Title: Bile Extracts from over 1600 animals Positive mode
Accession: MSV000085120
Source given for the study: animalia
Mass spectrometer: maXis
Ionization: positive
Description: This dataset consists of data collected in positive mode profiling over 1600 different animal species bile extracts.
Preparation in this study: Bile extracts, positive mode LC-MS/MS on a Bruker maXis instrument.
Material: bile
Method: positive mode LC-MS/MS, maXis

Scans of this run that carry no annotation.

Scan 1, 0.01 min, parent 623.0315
mass/charge: 540.0064,623.0338,477.9895,558.0177,475.9922,393.9698,455.9868,413.9791,415.9725,331.9527,541.0104,351.9613,457.9791,289.9458,269.9362,373.9634,290.9308,333.9500,478.9841,329.9560,353.9565,395.9699,245.9369,559.0175,287.9471,248.9776,291.9406,309.9537,352.9439,204.9714,125.9917,274.9326,311.9453,391.9731,267.9390
height: 100,89,44,34,25,25,21,18,18,12,12,10,8,8,6,6,6,6,6,6,6,5,4,4,4,4,4,4,4,4,4,3,3,3,3

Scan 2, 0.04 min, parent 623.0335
mass/charge: 540.0045,623.0319,477.9883,558.0127,475.9936,393.9696,455.9879,413.9762,331.9500,415.9720,351.9586,541.0071,289.9425,457.9875,311.9466,478.9861,287.9481,269.9359,373.9562,291.9418,125.9911,353.9459,395.9653,559.0232,416.9591,349.9622,352.9431,329.9502,290.9273,414.9658,267.9401,247.9321,245.9362,354.9397,494.0002
height: 100,84,39,30,26,25,20,15,14,13,11,11,7,6,6,6,6,5,5,5,5,4,4,4,4,4,4,4,4,3,3,3,3,3,3

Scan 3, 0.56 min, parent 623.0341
mass/charge: 623.0327,540.0056,477.9879,558.0176,475.9958,393.9720,455.9853,415.9745,413.9784,541.0125,331.9542,351.9595,457.9790,289.9423,353.9530,349.9681,373.9583,311.9472,290.9336,395.9662,248.9784,329.9554,333.9498,559.0284,125.9914,478.9724,269.9375,287.9441,478.9904,309.9527,414.9587,291.9404,247.9369,416.9564
height: 100,95,39,38,30,23,20,17,15,15,13,11,9,9,6,6,6,6,5,5,5,5,4,4,4,4,4,4,4,4,4,4,3,3

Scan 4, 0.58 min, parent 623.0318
mass/charge: 540.0048,623.0319,477.9906,558.0190,393.9687,455.9879,475.9912,413.9761,415.9725,351.9620,331.9546,541.0098,457.9811,289.9424,353.9509,395.9716,373.9646,333.9470,287.9491,329.9580,290.9304,478.9884,559.0256,269.9380,125.9910,309.9497,352.9421,494.0103,204.9717,291.9325,248.9814,354.9373,274.9351,245.9387,311.9478,391.9763
height: 100,87,45,36,26,21,19,18,16,13,12,12,8,7,6,6,5,5,5,5,5,5,5,5,4,4,4,4,4,4,3,3,3,3,3,3

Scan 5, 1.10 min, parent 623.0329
mass/charge: 540.0079,623.0305,477.9886,558.0188,475.9937,393.9702,455.9877,413.9774,415.9699,331.9526,541.0121,351.9591,457.9840,289.9434,478.9899,559.0167,333.9500,373.9657,353.9527,391.9760,416.9556,269.9402,352.9477,290.9304,291.9364,311.9449,292.9207,245.9355,395.9675,287.9485,371.9696,349.9641,125.9910
height: 100,89,37,35,23,22,20,17,16,14,11,10,8,6,5,5,5,5,5,4,4,4,4,4,4,4,4,3,3,3,3,3,3

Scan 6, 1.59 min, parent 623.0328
mass/charge: 540.0070,623.0327,477.9892,558.0172,393.9692,475.9941,455.9864,415.9709,413.9788,331.9517,351.9617,541.0112,289.9425,353.9577,478.9864,457.9835,329.9573,395.9649,125.9903,290.9287,391.9780,269.9403,373.9667,291.9402,311.9481,349.9656,245.9364,559.0115,247.9352,352.9435,204.9719,287.9508,414.9637,333.9439
height: 100,98,40,33,25,24,18,17,16,15,13,12,8,6,6,6,5,5,5,5,5,5,4,4,4,4,4,4,4,4,4,4,3,3

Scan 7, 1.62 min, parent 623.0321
mass/charge: 540.0074,623.0332,477.9891,558.0146,393.9693,475.9946,455.9869,413.9758,415.9706,331.9504,541.0080,351.9587,457.9819,289.9466,353.9565,333.9496,395.9628,373.9640,125.9911,290.9258,291.9404,204.9751,352.9440,269.9354,559.0248,311.9508,287.9419,478.9728,391.9752,416.9704,247.9337,349.9634,329.9547
height: 100,88,40,32,26,23,20,16,14,11,11,8,7,7,6,5,5,5,5,5,5,4,4,4,4,4,4,4,4,4,3,3,3

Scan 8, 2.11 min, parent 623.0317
mass/charge: 540.0068,623.0325,477.9886,558.0184,475.9940,393.9698,455.9878,415.9722,413.9761,331.9537,541.0102,351.9561,289.9447,457.9816,373.9643,478.9830,291.9380,353.9511,395.9686,269.9410,559.0178,333.9446,349.9642,311.9460,290.9293,287.9486,329.9547,292.9285,411.9811,248.9800,602.0255,391.9649,332.9365,309.9501,125.9897,539.8803
height: 100,89,42,34,27,25,19,18,16,14,14,11,9,8,6,6,6,5,5,4,4,4,4,4,4,4,4,4,4,4,4,4,3,3,3,3

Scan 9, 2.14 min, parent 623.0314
mass/charge: 540.0060,623.0319,477.9867,558.0165,475.9932,393.9685,455.9888,413.9741,415.9726,331.9516,541.0072,351.9611,457.9781,289.9431,559.0232,333.9539,395.9639,311.9479,287.9433,269.9374,290.9284,329.9570,373.9588,274.9321,478.9910,416.9532,371.9659,391.9706,411.9772,291.9354,353.9563,349.9630,125.9911,245.9398
height: 100,87,41,33,25,24,21,18,15,13,11,8,7,6,6,6,6,5,5,5,4,4,4,4,4,4,4,4,4,4,4,4,3,3

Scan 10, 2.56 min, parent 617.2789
mass/charge: 274.1391,256.1263,155.0796,231.0571,477.9917,540.0073,275.1465,203.0684,159.0788,127.0910,337.1004,393.9699,351.9581,415.9731,558.0074,475.9883,257.1354,344.1393,337.1423,557.9825,258.1190,331.9517,173.0956,187.1027,185.0986,215.1439,225.1257,395.9433,231.1396,274.0618,144.0886,337.0597,198.1341,374.1298,433.9817,208.9688
height: 100,35,30,23,20,17,17,16,12,10,10,9,9,9,8,8,8,8,8,8,7,7,7,7,6,6,6,6,6,6,6,5,5,5,5,5

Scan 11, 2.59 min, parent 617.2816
mass/charge: 274.1357,540.0068,477.9938,155.0833,256.1235,275.1477,455.9755,539.9534,256.0938,215.1345,229.1150,476.0067,558.0078,231.0509,337.0957,415.9793,159.0845,257.0961,217.0723,213.0854,414.1954,214.1089,341.1401,326.1734,331.9557,159.0632,187.1028,203.1080,127.0877,328.1056,247.0810,557.9485,298.1262,185.0658,268.1686,371.9502
height: 100,54,41,40,30,24,20,19,19,18,18,17,17,16,14,14,13,12,12,12,11,11,11,11,11,11,11,11,11,10,10,10,9,9,9,9

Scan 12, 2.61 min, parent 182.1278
mass/charge: 139.0720,124.0507,182.1279,140.0799,138.0618,112.1052,110.0703,139.1057,106.0688,126.0471,125.0465,166.0602
height: 100,60,21,17,9,4,4,4,4,4,4,3

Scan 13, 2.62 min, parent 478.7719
mass/charge: 217.1187,279.0910,202.0989,120.0788,226.1195,204.0455,253.1299,263.1348,345.1836,263.0970,129.0986,218.1167,244.1355,199.1095,235.1035,124.0859,156.0687,110.0717,477.2376,282.1215,147.0778,126.0543,325.1515,201.1270,166.0586,227.1084,186.0305,280.0986,173.1302,198.1237,205.0974,228.1743,280.0828,318.1575,226.0965,156.0134
height: 100,84,77,39,28,18,18,15,14,14,13,13,12,12,12,11,11,11,10,10,10,10,10,9,9,9,9,9,9,9,9,8,8,8,8,8

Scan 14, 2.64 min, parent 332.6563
mass/charge: 156.0784,237.1244,136.0727,253.1320,331.1054,192.1026,120.0787,235.1150,110.0729,173.1316,149.0459,150.0697,238.1173,187.1403,129.1007,120.0505,135.0739,148.0618,193.0975,217.1330,191.1274,215.1237,147.0591,174.1012,229.1126,137.0726,237.0750,233.1477,201.1202,234.1489,114.0650,243.1403,209.1180,191.1035,149.0675,202.0831
height: 100,37,35,32,31,28,27,24,20,16,16,13,13,13,12,12,11,11,11,10,10,10,10,9,9,9,9,9,9,9,8,8,8,8,8,8

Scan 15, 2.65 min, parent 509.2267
mass/charge: 217.1174,120.0792,265.1180,118.0478,110.0706,226.1194,136.0754,175.0862,218.1161,312.1946,203.1109,125.0707,187.1216,156.0843,209.0883,335.1416,130.0506,152.0704,253.1237,266.1187,249.1029,301.0808,193.0656,213.1247,215.1355,306.1549,353.1152,132.0519,395.1761,296.0811,312.1191,339.1414,102.0501,298.1709,235.1138,182.1259
height: 100,55,25,14,12,11,11,11,10,9,9,9,8,8,8,8,8,7,7,7,6,6,6,6,6,6,6,6,6,6,6,6,5,5,5,5

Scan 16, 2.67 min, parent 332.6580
mass/charge: 156.0788,136.0726,237.1251,253.1323,331.1013,235.1210,110.0718,283.1410,331.0658,129.0989,183.1133,120.0809,238.1255,187.1096,217.1346,284.1582,116.0661,149.0591,192.1033,207.1272,201.1256,159.0795,107.0509,152.0742,193.1035,236.1344,313.1051,215.0845,173.1270,202.1196,130.0549,245.1299,122.0743,148.0769,195.0769,110.1076
height: 100,79,50,44,27,22,18,12,12,11,11,11,11,11,10,10,10,9,9,9,9,8,8,8,8,7,7,7,7,7,7,7,7,7,6,6

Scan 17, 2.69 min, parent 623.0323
mass/charge: 540.0058,623.0309,477.9877,558.0176,393.9724,475.9944,455.9873,415.9702,413.9756,331.9515,541.0062,289.9431,351.9576,457.9860,290.9266,245.9374,329.9581,269.9357,373.9685,559.0238,395.9609,353.9489,287.9458,204.9715,333.9489,291.9386,292.9185,478.9852,224.0641,332.9351,411.9801
height: 100,94,42,34,27,26,22,17,16,11,11,10,8,7,6,5,5,5,5,5,5,5,5,4,4,4,4,4,4,4,3

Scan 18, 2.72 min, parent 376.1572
mass/charge: 120.0790,267.1161,215.1364,221.1015,110.0714,249.1020,197.1281,239.1121,257.1398,132.0997,235.0942,129.0968,177.0827,176.0754,186.1238,267.0175,243.0888,166.0652,250.0871,203.0790,116.0699,229.1537,279.1046,121.0805,212.0998,103.0554,166.0466,155.1167,217.1176,219.0785,169.0632,238.1193,206.0597,302.1188,295.1186,209.0903
height: 100,40,35,30,30,29,21,12,12,11,11,10,10,10,9,9,9,9,9,9,9,8,8,8,8,8,7,7,7,7,7,7,7,6,6,6

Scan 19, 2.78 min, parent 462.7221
mass/charge: 195.0882,274.1374,308.1615,110.0705,256.1259,159.0769,178.0619,167.0935,120.0791,215.1415,166.0846,173.0811,182.0464,208.0253,155.0758,166.0634,263.1551,243.1313,164.0862,197.1325,229.1578,168.0929,130.0823,217.1168,173.1256,274.0967,136.0719,196.0820,122.0643,124.0647,245.1124,171.0775,158.0525,129.0954,211.1457,215.0996
height: 100,38,34,31,29,26,24,22,22,22,16,15,15,12,12,11,11,10,10,10,10,9,9,9,9,8,8,8,8,8,8,8,8,7,7,7

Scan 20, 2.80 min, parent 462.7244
mass/charge: 195.0889,256.1287,173.0908,178.0608,167.0952,215.1410,159.0767,274.1357,120.0801,308.1739,110.0723,155.0815,229.1514,294.1522,263.1431,122.0692,166.0562,157.1317,280.1169,201.1206,309.1790,344.1246,187.1003,171.1230,150.0643,114.0685,189.0897,251.1486,121.0773,252.1495,274.0926,445.1426,290.1591,223.1623,257.1366,423.1995
height: 100,31,25,25,24,22,21,20,20,16,15,14,11,11,11,9,9,8,8,8,8,7,7,7,7,6,6,6,6,6,6,6,6,5,5,5

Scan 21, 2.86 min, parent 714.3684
mass/charge: 260.1965,714.3715,147.1129,375.2255,231.0611,455.1785,197.1278,261.1997,129.1013,203.0683,490.2479,130.0890,455.1256,242.1912,225.1178,456.1858,437.1657,376.2290,198.1282,409.1653,344.1521,232.0608,201.1247,340.1516,298.1317,185.0564,294.1415,427.1678,243.1834,316.1488,428.1828
height: 100,60,34,31,24,23,20,17,17,15,13,9,7,7,7,6,6,6,5,5,5,5,5,5,5,4,4,4,3,3,3

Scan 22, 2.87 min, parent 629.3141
mass/charge: 173.0917,344.1453,429.2436,226.1183,245.1119,229.1170,345.1441,201.1227,231.0595,429.2009,316.1431,171.1173,286.1799,227.0994,174.0852,310.2125,198.1260,245.0813,413.2094,298.1366,217.1230,566.3584,133.0643,457.2111,230.1176,310.1827,143.1164,185.0887,185.1255,153.0994,130.0516,140.0883,272.1515,626.3621,231.1314,201.0883
height: 100,91,44,33,30,27,23,21,18,17,16,11,11,11,11,11,10,10,10,10,10,9,9,9,9,9,9,9,8,8,8,8,8,8,8,8

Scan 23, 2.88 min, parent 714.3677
mass/charge: 260.1965,714.3641,147.1126,375.2191,455.1772,231.0620,129.1019,261.2012,490.2480,203.0652,130.0863,197.1302,242.1890,437.1664,298.1418,201.1200,225.1193,409.1739,456.1790,340.1461,376.2112,243.1720,491.2542,148.1170,232.0660,427.1799,472.2535
height: 100,93,39,33,25,24,20,14,11,10,10,10,9,9,7,6,6,6,5,4,4,4,4,4,4,3,3

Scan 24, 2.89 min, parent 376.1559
mass/charge: 120.0800,215.1376,197.1294,110.0712,249.0977,221.1027,267.1105,156.0785,166.0594,201.1246,129.0993,114.0584,216.1408,257.1378,239.1134,212.1112,116.0739,255.1414,204.0843,132.0995,370.1611,355.2039,285.1329,313.1040,243.1245,205.1288,242.1541,242.1297,111.0761,156.0620,143.1149,183.1519,225.1282,222.1133,223.1024,170.1214
height: 100,68,61,59,42,34,29,19,16,16,16,15,15,14,14,14,12,12,11,11,10,10,10,9,8,8,8,8,8,8,8,8,8,8,8,7

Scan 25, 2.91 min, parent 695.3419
mass/charge: 334.1366,237.0866,335.1435,199.1425,146.0596,136.0756,316.1292,497.2053,171.1485,272.1375,226.1182,233.1259,238.0876,261.1209,175.0859,342.1649,336.1272,197.1281,479.1841
height: 100,32,20,16,15,14,13,13,11,7,7,6,5,5,5,4,4,4,4

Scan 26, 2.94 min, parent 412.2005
mass/charge: 229.1537,195.0850,173.0916,178.0605,167.0928,230.1604,110.0702,308.1729,362.1077,196.0943,187.1077,238.1070,220.0924,251.1455,223.1594,150.0693,187.0905,120.0662,136.0748,313.0930,377.1352,321.1312,189.1230,184.0741,273.1310,102.0570,188.1122,197.1159,201.1205,197.0791,120.0800,291.1053,349.1507,152.0454,158.0564,156.0755
height: 100,98,89,50,44,21,20,20,16,13,13,11,11,10,10,9,8,8,8,8,7,7,7,7,7,6,6,6,6,6,6,6,6,6,6,6

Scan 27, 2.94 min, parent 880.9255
mass/charge: 274.0926,204.0874,292.1014,186.0765,312.1932,256.0829,275.0928,215.0540,366.1368,205.0926,242.1497,144.0657,863.4608,138.0552,215.1365,695.3702,293.0991,793.4271,167.0291,126.0536,410.2374,197.0476,864.4622,495.2523,182.0429
height: 100,41,36,18,11,10,8,7,7,7,7,6,6,5,5,5,5,5,4,4,4,3,3,3,3

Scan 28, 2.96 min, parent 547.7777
mass/charge: 274.1374,256.1280,365.1921,337.1963,155.0811,195.0874,478.2761,159.0784,167.0929,275.1423,110.0708,450.2831,308.1669,538.2224,143.1178,257.1308,251.1427,338.1998,294.1549,127.0829,366.1960,481.2059,178.0613,217.1185,120.0640,164.0830,423.1999,223.1568,177.0868,156.0841,173.0956,539.2272,387.2192,215.1371,344.1513,114.0673
height: 100,65,36,33,33,27,26,18,17,16,14,13,13,11,10,9,8,7,7,7,7,6,6,6,6,6,5,5,5,5,5,4,4,4,4,4

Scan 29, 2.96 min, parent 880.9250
mass/charge: 274.0910,204.0863,292.1033,186.0758,275.0954,167.0346,366.1392,312.1904,256.0789,793.4243,695.3792,197.0473,293.1069,242.1497,863.4664,205.0905,657.2316,736.3942,144.0648,369.2076,495.2535
height: 100,45,42,21,14,10,10,9,7,7,7,6,6,6,5,4,4,4,4,3,3

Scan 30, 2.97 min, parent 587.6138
mass/charge: 274.0919,312.1931,204.0875,215.1375,186.0727,144.0672,292.0978,275.0965,121.0298,169.1033,167.0310,197.0442,214.0714,196.0612,238.1176,126.0520,168.0649,197.1275,187.1026,256.1270,242.1408,552.2750,138.0563,217.1137,585.3424,232.0834,143.0782,179.0360,227.1072,159.0671,229.1122,141.1020,166.0520,229.1495,384.2011,178.0517
height: 100,50,48,38,37,32,23,23,22,20,19,19,17,15,15,12,12,12,12,12,11,11,11,11,11,10,10,10,10,10,9,9,9,9,9,9

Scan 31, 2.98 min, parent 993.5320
mass/charge: 426.2345,427.2426,568.3107,709.3785,274.0925,550.3029,451.2422,533.2648,709.3296,186.0809,426.1441,212.0997,272.1529,284.1619,569.2952,204.0865,478.2746,215.1289,217.1193,167.0346,266.1593,586.2629,284.1324,624.3065,536.2805,551.2764,550.2496,312.1633,285.1526,181.1011,344.1431,439.1899,991.5647,451.1793,568.1671,821.4520
height: 100,28,26,16,15,15,10,9,8,8,7,7,7,7,7,7,6,6,6,6,6,6,6,6,5,5,5,5,5,5,5,5,5,5,5,5

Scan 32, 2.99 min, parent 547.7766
mass/charge: 274.1384,256.1295,365.1915,155.0811,337.1966,167.0923,159.0757,195.0868,110.0700,275.1415,538.2244,478.2759,308.1757,217.1191,257.1327,450.2809,143.1178,120.0641,481.1917,127.0885,294.1577,120.0793,344.1459,366.1883,223.1555,251.1458,173.0946,423.1991,479.2875,263.1397,338.2008,171.1118,429.2339,215.1320,539.2297,164.0812
height: 100,65,34,31,27,23,23,21,19,18,16,16,15,13,12,10,9,9,9,8,7,7,7,7,6,5,5,5,5,5,5,4,4,4,4,4

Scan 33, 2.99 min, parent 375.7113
mass/charge: 136.0757,263.1373,235.1457,129.1004,226.1561,215.1388,197.1290,137.0807,264.1418,119.0488,120.0810,243.1391,226.1214,130.0862,216.1355,136.0372,190.1221,227.1422,329.1264,257.1235,217.1321,110.0689,221.1148,254.1332,167.0844,198.1323,242.1525,294.1590,249.0998,195.0878,120.0334,253.1675,166.0912
height: 100,57,36,23,22,18,12,12,9,7,7,7,6,5,5,5,5,5,5,4,4,4,4,4,4,4,4,3,3,3,3,3,3

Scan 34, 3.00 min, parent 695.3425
mass/charge: 334.1381,237.0876,136.0742,335.1406,199.1427,316.1299,146.0596,272.1373,497.2078,171.1498,238.0851,233.1332,261.1200,137.0809,219.0723,336.1411,129.1020,175.0884,498.2069
height: 100,50,20,19,17,17,15,12,11,7,6,5,4,4,4,4,3,3,3

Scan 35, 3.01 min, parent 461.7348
mass/charge: 173.0919,294.1544,110.0701,195.0888,251.1525,308.1754,167.0855,201.1205,223.1496,138.0607,120.0818,136.0808,129.1024,266.1627,159.1202,187.1018,256.1258,174.0971,379.2475,362.2083,178.0591,225.1104,197.1260,175.0880,276.1393,407.2425,263.1465,405.1449,295.1250,298.1264,366.1747,271.1275,143.1204,185.0989,223.0879,140.0850
height: 100,61,47,31,13,11,10,9,9,9,8,8,7,7,7,7,7,7,7,7,7,7,6,6,6,6,6,6,6,6,6,5,5,5,5,5

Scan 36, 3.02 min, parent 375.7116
mass/charge: 136.0753,263.1422,129.1033,197.1302,243.1339,235.1402,226.1568,215.1391,137.0781,120.0840,264.1397,110.0727,167.0813,195.0902,147.1113,324.1309,236.1504,331.2012,155.0766,173.0783,211.1199,225.1226,236.1186,229.1562,183.1507,265.1532,244.1370,263.0874,244.1710,200.1231,190.1274,219.0817,103.0551,295.1093,215.0869,264.0782
height: 100,51,38,33,29,27,25,24,22,19,18,15,14,11,10,10,9,9,9,8,8,8,8,8,8,8,7,7,7,7,7,7,7,7,6,6

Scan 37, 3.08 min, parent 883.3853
mass/charge: 245.1114,391.1647,346.1611,621.2640,639.2683,492.2162,363.1609,883.3857,474.1949,249.1176,274.0891,447.1900,622.2629,510.2375,277.1190,244.0945,493.2005,475.2098,260.0885,262.1248,611.2899,231.1138,644.0139,640.2792,120.0831,492.1777,246.1146,538.2089,373.1469,345.1406,187.0760,435.1888,621.1956,204.0861,457.1703,576.2541
height: 100,50,40,37,36,29,27,27,24,23,23,22,21,20,19,19,18,17,17,15,15,15,14,14,13,13,12,12,12,11,10,10,10,9,9,9

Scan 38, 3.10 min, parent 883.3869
mass/charge: 245.1139,391.1616,474.1974,621.2623,639.2797,492.2077,883.4000,346.1508,363.1687,274.0915,640.2803,594.2639,249.1247,493.2086,611.2825,538.2258,231.1127,622.2845,510.2415,392.1626,260.0825,120.0803,622.2574,205.0909,244.0942,262.1181,475.2042,187.0733,447.1703,595.2635,447.2130,639.2036,246.1110,306.1447,277.1162,334.1383
height: 100,52,41,35,34,30,28,24,22,17,16,16,15,15,15,15,14,13,13,13,13,12,12,12,12,11,11,11,11,11,10,10,10,10,10,10

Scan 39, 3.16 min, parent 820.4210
mass/charge: 426.2319,427.2374,367.1956,395.1923,212.1015,215.1371,159.1133,272.1611,155.0851,377.1823,606.2801,549.2687,408.2296,349.1844,428.2329,329.1726,296.1249,421.2324,141.1045,368.1920,380.2349,409.2301,427.1778,607.2795
height: 100,21,17,16,15,15,11,11,9,7,6,6,5,5,5,5,4,4,4,4,4,4,3,3

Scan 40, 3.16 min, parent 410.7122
mass/charge: 215.1385,212.1017,209.0923,181.0987,159.1149,120.0787,155.0790,367.1947,166.0867,272.1602,141.0984,110.0720,216.1383,296.1181,229.1468,268.1311,349.1856,169.1348,280.1233,210.0912,278.1139,195.0876,175.1201,129.1037,329.1805,209.0509,395.1945,124.0758,127.0775,136.0739,201.1308,116.0752,213.0919,130.1083,341.1579,197.1275
height: 100,54,50,42,42,30,21,18,16,15,15,14,14,14,13,12,12,12,12,11,10,10,10,10,9,8,8,8,8,8,8,7,7,7,7,7
